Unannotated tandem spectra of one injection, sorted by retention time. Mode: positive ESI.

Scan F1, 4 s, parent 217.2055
205.898 999
205.241 661
212.356 76

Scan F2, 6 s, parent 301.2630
244.926 999
283.214 395
212.836 341
246.211 330
285.148 292
282.991 205
245.080 170

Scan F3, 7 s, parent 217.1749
214.961 999
201.986 133
204.986 107

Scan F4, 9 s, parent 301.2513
245.041 999
283.085 73

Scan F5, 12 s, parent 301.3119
245.064 999
299.117 259
284.179 226
255.022 117
264.804 106

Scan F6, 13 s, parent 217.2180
214.055 999
204.899 957
209.023 481

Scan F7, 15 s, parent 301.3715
245.023 999
264.992 721
246.022 390
282.991 297

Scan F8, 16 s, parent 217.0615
207.992 999

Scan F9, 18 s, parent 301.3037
245.028 999
255.087 272
245.992 193
278.960 146

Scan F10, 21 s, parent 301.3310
245.009 999
213.024 607
217.086 271

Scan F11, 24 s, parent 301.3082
244.986 999
283.218 146
241.086 69
259.897 35

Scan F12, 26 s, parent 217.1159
215.992 999

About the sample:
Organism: Salinispora
MS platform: amaZon X
Preparation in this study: Crude extracts of Salinispora cultures analysed by LC-MS/MS in positive mode on an amaZon X ion-trap instrument.
Method: positive mode, amaZon X ion trap
Material: crude extract of culture
Project: Salinispora species from Brazil
Tags: Salinispora, saliniketal
MassIVE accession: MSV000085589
